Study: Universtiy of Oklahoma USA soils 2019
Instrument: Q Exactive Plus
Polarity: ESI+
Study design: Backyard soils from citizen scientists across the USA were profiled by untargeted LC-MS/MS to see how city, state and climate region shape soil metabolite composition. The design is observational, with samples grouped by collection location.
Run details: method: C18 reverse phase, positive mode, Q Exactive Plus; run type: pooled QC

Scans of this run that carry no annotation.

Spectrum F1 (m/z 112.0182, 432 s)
89.0024 10000; 98.0076 4641; 77.0132 2281; 56.9655 1931; 68.0081 1643; 112.0180 920; 84.0811 756; 61.0404 676; 88.0046 543; 86.0184 511
60.0289 397

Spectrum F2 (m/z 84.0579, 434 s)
84.0560 10000; 56.0502 6942

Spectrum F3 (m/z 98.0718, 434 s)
56.9655 10000; 98.0715 8838; 57.0455 565; 70.0656 312; 60.9717 126; 73.0390 124

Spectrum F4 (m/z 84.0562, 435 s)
84.0560 10000; 56.0502 5615

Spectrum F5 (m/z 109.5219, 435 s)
87.0044 10000; 96.0096 1371; 77.9992 1250; 86.0068 459; 72.9376 400; 69.0452 392; 90.9482 305; 98.0140 290; 93.0452 205

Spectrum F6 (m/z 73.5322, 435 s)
56.0501 10000; 57.0342 5020

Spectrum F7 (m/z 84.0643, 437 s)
56.0502 10000; 70.9835 1078; 52.0290 396

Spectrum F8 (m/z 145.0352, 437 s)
121.9662 10000; 122.0193 6846; 62.9297 4448; 145.0349 1738; 103.9558 1184; 97.0079 958; 70.9966 337; 84.9601 328; 78.9976 293; 104.0091 202
60.9871 180; 73.0863 153

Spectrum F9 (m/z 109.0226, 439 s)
86.0067 10000; 98.0137 3079; 67.0549 1636; 109.0226 994; 95.0118 819; 74.9982 751; 77.0016 530; 56.9654 515; 68.0498 458

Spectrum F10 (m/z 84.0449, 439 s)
84.0448 10000; 56.0502 2482

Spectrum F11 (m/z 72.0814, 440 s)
72.0813 10000; 55.0550 3276; 57.0581 1049; 55.0185 257; 56.0503 165; 66.6713 127; 69.3824 108

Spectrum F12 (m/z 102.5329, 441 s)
56.9655 10000; 79.0183 4443; 88.0236 2158; 70.0130 1530

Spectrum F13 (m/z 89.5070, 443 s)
72.0813 10000; 61.0292 945; 55.3555 536

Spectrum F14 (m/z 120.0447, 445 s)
102.0916 10000; 74.0607 1170; 120.0445 971; 59.0736 684; 56.0504 510

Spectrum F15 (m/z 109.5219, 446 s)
87.0044 10000; 77.9992 1237; 96.0096 1124; 72.9375 539; 69.0453 449; 86.0068 316; 98.0139 299; 90.9482 235; 67.0547 144

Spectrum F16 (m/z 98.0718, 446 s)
98.0716 10000; 56.9655 7524; 70.0658 615; 57.0455 496

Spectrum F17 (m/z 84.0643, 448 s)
56.0502 10000; 70.9982 1754; 67.0550 459

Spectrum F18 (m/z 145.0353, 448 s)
121.9662 10000; 122.0194 4836; 62.9297 4822; 103.9557 1276; 145.0354 888; 97.0079 579; 84.9601 311; 52.0583 126; 62.0835 120; 54.0028 113

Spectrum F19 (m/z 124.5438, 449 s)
83.0608 10000; 107.0606 2992; 84.0560 2270; 84.0449 1179

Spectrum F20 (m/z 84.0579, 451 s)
84.0559 10000; 56.0502 6295

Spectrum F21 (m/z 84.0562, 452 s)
84.0559 10000; 56.0502 7336

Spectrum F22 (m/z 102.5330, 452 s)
56.9655 10000; 79.0184 4316; 88.0234 1672; 70.0132 990; 84.9105 200

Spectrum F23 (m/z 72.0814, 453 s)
72.0813 10000; 55.0549 3499; 57.0579 1165; 55.0185 546; 53.0393 162; 56.0501 140

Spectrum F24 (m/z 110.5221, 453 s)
87.0044 10000; 88.0045 3247; 97.0098 1827; 77.9992 1555; 96.0096 1447; 72.9377 612; 69.0453 606; 90.9482 602; 88.0233 598; 99.0135 597
56.9655 439; 60.0451 220; 70.0656 144; 108.9584 142; 79.0182 133; 93.0451 128; 70.0407 126; 83.0607 112; 106.0149 104; 55.9351 103

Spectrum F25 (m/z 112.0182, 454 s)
89.0023 10000; 98.0076 6396; 112.0177 2327; 77.0132 1394; 100.0115 1300; 56.9655 1224; 70.8772 662; 88.0047 558; 95.0240 427; 97.0094 383
107.0127 367; 70.0657 358; 101.0109 323; 87.9258 276

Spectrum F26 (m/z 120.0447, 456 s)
102.0916 10000; 74.0607 1504; 120.0445 1030; 56.0500 795; 59.0739 669

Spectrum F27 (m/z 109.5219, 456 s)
87.0044 10000; 77.9991 1462; 96.0097 1179; 72.9376 552; 69.0453 532; 98.0136 478; 86.0068 454; 90.9478 347; 68.9940 224; 93.0450 187
99.0143 164; 55.9350 110

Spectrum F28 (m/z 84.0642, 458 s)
56.0502 10000

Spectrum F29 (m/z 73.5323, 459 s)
56.0502 10000; 57.0342 4185; 56.0583 1328; 59.9718 1189; 70.5257 1169; 55.4342 1001; 57.1803 968

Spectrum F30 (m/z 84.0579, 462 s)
84.0560 10000; 56.0501 6790; 69.9733 348

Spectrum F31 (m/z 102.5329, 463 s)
56.9655 10000; 79.0184 3103; 88.0235 1526; 70.0131 1484; 91.0277 243

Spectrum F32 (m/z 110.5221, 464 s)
87.0044 10000; 88.0046 4880; 97.0098 3096; 77.9992 1337; 96.0096 1064; 99.0140 986; 69.0453 614; 72.9376 551; 56.9655 505; 90.9481 345
93.0452 299; 78.9994 242; 71.0557 146; 83.0607 144; 79.0182 139; 70.0658 128; 60.0450 128; 70.0292 120; 82.0654 104

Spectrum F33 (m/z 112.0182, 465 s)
89.0023 10000; 98.0076 6504; 112.0179 3350; 77.0133 1017; 56.9655 532; 100.0136 445; 100.0289 410; 101.0114 399; 84.0814 395; 86.0187 292
88.0045 291; 70.0656 259; 59.9308 244

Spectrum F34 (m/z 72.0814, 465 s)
72.0813 10000; 55.0549 3706; 57.0580 884; 55.0185 317; 51.7104 130; 63.1898 122

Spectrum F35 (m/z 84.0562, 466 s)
84.0559 10000; 56.0502 6844; 52.9711 268

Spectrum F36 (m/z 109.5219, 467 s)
87.0044 10000; 96.0096 1340; 77.9991 1293; 98.0137 649; 69.0453 462; 72.9374 459; 90.9482 332; 86.0068 311; 93.0448 234; 74.9979 220
68.9939 109; 71.9408 105

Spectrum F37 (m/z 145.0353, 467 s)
121.9662 10000; 62.9297 5298; 122.0194 1643; 103.9558 1256; 145.0356 522; 84.9600 236; 60.9872 152; 141.9111 130

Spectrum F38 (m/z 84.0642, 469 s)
56.0502 10000; 67.0547 518; 76.0442 429

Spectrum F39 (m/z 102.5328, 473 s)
56.9655 10000; 79.0183 4368; 88.0235 1587; 70.0132 1195; 90.9472 171

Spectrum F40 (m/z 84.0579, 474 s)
84.0559 10000; 56.0502 5885; 81.0016 311

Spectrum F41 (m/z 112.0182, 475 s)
89.0023 10000; 98.0075 5649; 112.0181 1874; 88.0047 779; 79.9970 614; 77.0132 394; 70.0658 372; 101.0108 346; 84.0813 326; 56.9656 249
100.0117 235; 107.0127 194; 97.0099 190; 86.0080 184; 95.0240 171; 54.0042 165; 104.9521 151; 53.9426 148

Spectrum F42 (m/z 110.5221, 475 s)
87.0044 10000; 88.0045 6685; 97.0098 3774; 77.9991 1296; 96.0095 1158; 99.0137 967; 69.0453 958; 72.9375 634; 90.9481 386; 93.0450 356
56.9655 351; 78.9994 337; 83.0609 296; 106.0150 286; 70.0656 174; 60.0451 141; 70.0406 135; 79.0185 134; 108.9584 133

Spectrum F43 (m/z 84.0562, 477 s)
84.0560 10000; 56.0502 5243; 65.0432 251; 73.8915 238; 59.9836 230

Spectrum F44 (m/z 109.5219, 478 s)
87.0044 10000; 77.9992 1653; 96.0096 1068; 98.0139 775; 69.0452 586; 72.9377 457; 86.0068 401; 90.9480 341; 93.0449 339; 74.9981 312
71.9407 128; 67.0548 108

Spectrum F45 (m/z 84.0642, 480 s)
56.0502 10000; 71.8890 526; 50.9153 455

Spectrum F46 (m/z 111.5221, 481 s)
88.0046 10000; 97.0097 6372; 89.0022 4158; 98.0075 2969; 70.0656 647; 100.0139 446; 56.9654 445; 57.9354 413

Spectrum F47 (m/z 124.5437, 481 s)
83.0608 10000; 107.0605 2532; 84.0559 1657; 84.0449 1311

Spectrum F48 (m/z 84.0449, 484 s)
84.0448 10000; 56.0502 2104

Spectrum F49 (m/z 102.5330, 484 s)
56.9655 10000; 79.0183 3398; 70.0132 1075; 88.0236 1073

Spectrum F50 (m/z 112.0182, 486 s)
89.0023 10000; 98.0075 5591; 112.0181 3350; 88.0047 578; 107.0128 338; 59.9310 303; 101.0111 246; 100.0120 244; 79.9969 242; 95.0243 209
84.0449 168; 61.9042 148; 62.9057 139

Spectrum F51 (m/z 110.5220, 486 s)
88.0046 10000; 87.0044 9614; 97.0098 4961; 77.9992 1355; 69.0452 1328; 96.0095 980; 99.0139 894; 72.9376 640; 78.9994 590; 93.0451 432
90.9480 405; 70.0658 394; 106.0150 345; 83.0608 342; 70.0406 202; 57.9354 163; 56.9655 160; 98.9617 123; 60.0450 116; 100.0139 112
68.0506 105
